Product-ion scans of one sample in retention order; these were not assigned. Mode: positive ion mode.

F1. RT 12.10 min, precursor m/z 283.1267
m/z: 89.0607 108.9097 114.9623 152.0335 170.0426 171.0244 227.0874 283.1275
rel. int.: 2.9 1.8 20.3 2.2 14.3 11.2 2.0 100.0

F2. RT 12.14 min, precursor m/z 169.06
m/z: 95.0613 96.0644 109.0768 124.0879 151.0484 152.0324 152.0711 169.0592
rel. int.: 100.0 4.2 4.2 16.9 76.3 45.0 3.3 21.6

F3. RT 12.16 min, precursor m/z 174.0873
m/z: 60.0568 70.0662 71.0502 98.9853 114.0558 115.0589 128.0713 174.0885
rel. int.: 5.0 44.4 9.5 3.7 100.0 3.4 5.6 41.2

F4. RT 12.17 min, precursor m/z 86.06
m/z: 53.0033 68.0506 69.0346 86.0610
rel. int.: 4.9 5.5 100.0 54.1

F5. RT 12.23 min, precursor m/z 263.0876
m/z: 102.0559 130.0506 131.0536 144.0661 217.0826 235.0934 263.0886
rel. int.: 4.2 100.0 3.0 23.4 4.4 5.7 9.9

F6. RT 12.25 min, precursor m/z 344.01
m/z: 69.9351 70.0662 70.9428 97.9536 112.1003 112.9407 130.9511 172.0139 228.0040 241.0121 245.1130 300.0253 301.0279 302.0214
rel. int.: 3.9 8.7 9.2 3.8 33.4 9.2 6.6 6.3 10.4 8.6 15.2 100.0 4.0 14.0

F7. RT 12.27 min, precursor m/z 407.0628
m/z: 62.0612 112.1002 302.0208 303.0223 346.0111 347.0137 407.0617
rel. int.: 76.0 4.9 50.3 3.8 100.0 10.7 9.6

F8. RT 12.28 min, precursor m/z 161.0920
m/z: 84.0454 86.0611 88.0400 98.0612 102.0559 113.0718 114.0555 116.0716 120.0663 130.0505 132.0660 143.0822 144.0660 161.0928
rel. int.: 1.5 2.0 1.5 1.6 13.5 16.5 5.2 21.1 2.0 1.4 1.8 21.5 4.3 100.0

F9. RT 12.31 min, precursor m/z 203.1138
m/z: 60.0567 70.0662 72.0816 78.9516 98.0612 116.0714 126.0555 132.0661 133.0508 140.1297 144.0664 157.0504 158.0930 160.0616 161.0937 175.1198 180.8432 186.0879 203.1168
rel. int.: 3.8 50.9 1.6 1.7 1.7 11.0 3.0 9.4 2.4 1.6 22.1 3.8 14.9 17.2 1.7 32.8 1.7 12.9 100.0

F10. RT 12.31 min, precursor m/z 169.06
m/z: 95.0613 109.0765 110.0719 124.0384 124.0876 128.9516 146.9620 151.0485 152.0324 152.0708 169.0597
rel. int.: 26.4 3.6 3.4 3.6 4.3 5.6 3.1 100.0 41.4 4.3 20.1

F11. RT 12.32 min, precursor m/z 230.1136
m/z: 70.0662 71.0695 133.0613 213.0874 230.1147
rel. int.: 100.0 3.2 11.1 12.0 31.0

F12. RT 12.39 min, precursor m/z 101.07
m/z: 55.0554 56.0507 59.0615 83.0864 84.0454 85.0486
rel. int.: 4.6 34.5 23.3 4.7 100.0 3.2

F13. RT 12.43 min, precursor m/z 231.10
m/z: 70.0662 71.0695 133.0614 183.0772 195.0774 196.0618 213.0879 214.0914 231.0985
rel. int.: 100.0 11.2 14.1 14.7 26.2 3.3 97.6 9.5 22.7

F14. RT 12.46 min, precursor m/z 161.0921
m/z: 84.0455 90.0563 98.0610 102.0559 113.0718 116.0714 120.0660 126.0558 143.0823 144.0661 161.0928
rel. int.: 1.6 1.0 2.0 9.1 19.5 7.2 1.7 1.5 24.3 4.7 100.0

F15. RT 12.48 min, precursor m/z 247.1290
m/z: 72.0818 84.0453 86.0975 118.0871 183.1136 229.1194 247.1299
rel. int.: 4.6 4.6 100.0 9.1 22.4 24.5 17.4

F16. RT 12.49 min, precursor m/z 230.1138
m/z: 70.0662 72.0819 84.0452 118.0868 133.0614 183.0776 183.1132 184.1167 195.0771 213.0877 230.1146
rel. int.: 100.0 8.0 6.9 7.8 11.0 4.3 11.1 3.1 8.6 39.6 34.7

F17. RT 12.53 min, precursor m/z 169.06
m/z: 95.0613 109.0768 124.0378 124.0875 151.0484 152.0326 152.0711 169.0595
rel. int.: 14.6 4.2 3.6 3.4 100.0 42.4 3.5 21.1

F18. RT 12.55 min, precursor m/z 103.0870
m/z: 60.0819 69.0346 86.0610 87.0450
rel. int.: 5.0 6.8 100.0 22.6

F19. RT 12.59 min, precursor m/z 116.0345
m/z: 70.0299 70.0663 74.0247 88.0404 88.0766 98.0249 99.0086 116.0350
rel. int.: 7.5 11.6 100.0 30.3 9.8 4.0 13.4 36.3

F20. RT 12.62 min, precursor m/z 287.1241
m/z: 114.0559 155.0431 168.0658 186.0770 187.0808 197.0931 198.0734 287.1248
rel. int.: 3.1 3.8 3.4 92.9 4.5 5.6 3.4 100.0

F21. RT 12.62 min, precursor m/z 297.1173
m/z: 79.0694 88.0770 119.9237 123.0537 132.0360 145.1000 151.0486 152.0323 169.0592 184.0203 189.0876 206.1366 212.8910 236.9859 240.0841 251.0017 252.0961 263.0651 279.1080 280.0919 297.1183
rel. int.: 0.6 1.0 0.6 6.5 0.6 0.6 3.9 1.1 8.2 2.9 5.2 0.6 0.7 6.4 1.3 1.1 1.0 1.3 3.4 14.1 100.0

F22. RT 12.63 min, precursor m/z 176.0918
m/z: 70.0661 87.0450 90.0559 98.0609 116.0714 117.0752 140.0712 158.0818 159.9986 176.0924
rel. int.: 2.3 46.9 17.6 48.0 72.5 2.4 28.7 2.4 4.9 100.0

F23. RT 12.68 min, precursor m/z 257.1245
m/z: 83.0614 84.0454 84.0817 110.0722 129.0660 129.1032 130.0508 138.0670 156.0776 211.1192 223.0718 227.0645 239.1156 240.0981 241.0825 257.1270
rel. int.: 16.2 20.9 3.2 100.0 16.1 12.4 9.4 8.5 13.3 3.0 4.9 11.8 38.5 15.8 19.3 99.7

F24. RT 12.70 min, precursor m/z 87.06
m/z: 69.0346 70.0298 70.0662 87.0563
rel. int.: 6.9 100.0 20.9 33.4

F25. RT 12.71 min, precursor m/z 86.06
m/z: 69.0346 69.0710 70.0298 86.0611
rel. int.: 15.0 1.7 48.9 100.0

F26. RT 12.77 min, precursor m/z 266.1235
m/z: 86.0609 98.0611 182.0817 230.1029 248.1138 249.1171 266.1246
rel. int.: 3.4 4.2 4.3 15.4 100.0 6.1 25.1

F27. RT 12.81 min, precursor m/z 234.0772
m/z: 57.0710 88.0223 112.0740 118.0619 130.0507 144.9936 147.0776 212.2560 234.0779
rel. int.: 3.2 3.3 26.3 6.0 3.8 91.7 3.7 3.0 100.0

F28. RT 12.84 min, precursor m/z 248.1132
m/z: 84.0263 86.0610 86.0975 87.0452 87.1007 97.0294 98.0609 103.1354 104.0712 116.0714 132.0660 144.0663 161.0971 182.0822 194.0826 212.0929 230.0805 230.1029 248.1140
rel. int.: 1.1 6.2 37.5 2.1 4.4 2.4 8.3 1.2 2.2 4.9 2.8 1.6 1.7 10.2 2.5 5.1 2.3 25.8 100.0

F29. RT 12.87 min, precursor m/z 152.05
m/z: 58.0662 59.0741 84.8791 152.0478
rel. int.: 12.7 19.9 1.9 100.0

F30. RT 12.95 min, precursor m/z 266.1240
m/z: 86.0613 98.0611 116.0713 182.0821 230.1034 248.1139 249.1169 266.1245
rel. int.: 3.1 4.3 3.6 5.4 16.3 100.0 6.4 26.0

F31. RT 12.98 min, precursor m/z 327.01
m/z: 98.9851 174.9929 251.0017 324.2344
rel. int.: 100.0 44.0 18.4 3.1

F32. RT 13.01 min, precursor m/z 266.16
m/z: 116.0715 182.0814 230.1034 248.1140 249.1171 266.1607
rel. int.: 3.0 6.2 13.9 100.0 5.1 63.3

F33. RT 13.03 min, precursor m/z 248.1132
m/z: 86.0607 86.0975 98.0609 116.0717 131.8655 182.0822 230.1031 248.1140
rel. int.: 12.2 25.4 12.3 3.3 3.5 13.6 30.4 100.0

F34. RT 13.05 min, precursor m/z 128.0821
m/z: 55.0554 69.0346 80.9558 86.0611 111.0561 128.0826
rel. int.: 2.1 1.8 1.9 51.7 11.1 100.0

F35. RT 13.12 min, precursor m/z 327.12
m/z: 98.9850 174.9929 208.0584 225.0849 251.0011 309.1070 327.1168
rel. int.: 60.8 41.3 10.6 4.0 15.7 45.9 100.0

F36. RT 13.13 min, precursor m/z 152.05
m/z: 58.0662 59.0742 152.0479
rel. int.: 14.4 19.8 100.0

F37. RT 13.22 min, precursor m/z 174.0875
m/z: 60.0567 70.0662 71.0503 98.9850 114.0558 174.0883
rel. int.: 6.6 63.0 12.3 11.6 100.0 52.1

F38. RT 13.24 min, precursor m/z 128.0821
m/z: 55.0554 59.0501 69.0346 83.0503 83.0611 83.0866 86.0611 111.0563 128.0826
rel. int.: 2.5 2.0 2.4 2.1 2.9 1.8 58.0 15.6 100.0

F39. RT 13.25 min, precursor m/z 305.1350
m/z: 186.0770 211.1092 219.1749 269.1144 305.1358
rel. int.: 100.0 16.8 16.5 27.5 94.7

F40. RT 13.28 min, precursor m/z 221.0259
m/z: 62.9829 87.9780 105.0043 117.9883 142.9836 160.9942 221.0274
rel. int.: 3.9 17.1 9.3 36.1 4.1 100.0 7.7

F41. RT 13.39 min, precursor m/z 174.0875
m/z: 60.0568 70.0662 71.0502 98.9850 112.0879 114.0557 115.0591 130.0984 174.0883
rel. int.: 5.4 51.1 9.9 3.4 3.8 100.0 3.3 3.0 44.5

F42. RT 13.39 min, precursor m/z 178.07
m/z: 61.0408 62.0441 74.0247 88.0226 117.0303 134.0567
rel. int.: 100.0 3.3 12.6 8.1 17.4 8.1

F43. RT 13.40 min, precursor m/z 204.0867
m/z: 70.0662 102.0558 103.0398 114.0557 130.0503 149.0240 158.0819 159.0858 204.0876
rel. int.: 8.8 4.0 5.1 18.8 1.8 5.0 38.8 1.7 100.0

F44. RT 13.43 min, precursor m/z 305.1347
m/z: 143.1191 186.0771 187.0815 211.1088 219.1749 269.1144 287.1256 305.1353
rel. int.: 5.4 100.0 4.7 23.3 17.1 43.0 7.6 85.8

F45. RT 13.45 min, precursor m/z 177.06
m/z: 61.0408 74.0247 88.0225 117.0303 134.0565 149.0241
rel. int.: 100.0 13.3 3.3 16.5 8.3 4.3

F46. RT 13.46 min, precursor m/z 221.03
m/z: 87.9780 105.0045 117.9883 142.9834 160.9942 221.0270
rel. int.: 15.8 8.1 31.9 3.7 100.0 9.8

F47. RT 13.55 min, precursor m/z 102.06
m/z: 56.0507 59.0615 74.0975 84.0454 85.0294
rel. int.: 33.6 7.2 3.3 100.0 4.4

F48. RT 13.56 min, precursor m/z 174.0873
m/z: 60.0568 70.0662 71.0503 88.0766 98.9849 112.0878 114.0558 115.0592 174.0883
rel. int.: 7.3 57.2 11.3 3.1 3.6 3.6 100.0 3.4 49.3

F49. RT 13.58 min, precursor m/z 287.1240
m/z: 93.0557 185.0927 186.0963 197.0928 211.1085 212.1111 269.1141 270.1159 287.1236
rel. int.: 10.4 37.3 5.4 6.0 71.5 4.3 100.0 6.5 8.6

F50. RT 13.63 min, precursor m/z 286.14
m/z: 93.0551 185.0928 196.1080 211.1087 257.0746 269.1140 286.1407
rel. int.: 9.9 84.3 2.7 31.6 3.2 73.2 100.0

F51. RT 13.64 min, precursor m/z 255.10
m/z: 98.9852 110.0722 136.8568 156.0272 156.0780 163.1830 196.0731 213.9924 236.1227 237.1345 255.0966
rel. int.: 7.2 10.1 1.9 54.4 2.0 1.8 11.3 2.4 3.7 1.7 100.0

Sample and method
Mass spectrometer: Q Exactive
Preparation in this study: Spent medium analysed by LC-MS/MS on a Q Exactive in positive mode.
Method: Q Exactive, positive mode, LC-MS/MS
Treatment: no bacteria (control)
Run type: medium control
Material: spent medium
Data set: Avena isolates exudates uptake
Tags: Avena, isolates, exudates, uptake
Repository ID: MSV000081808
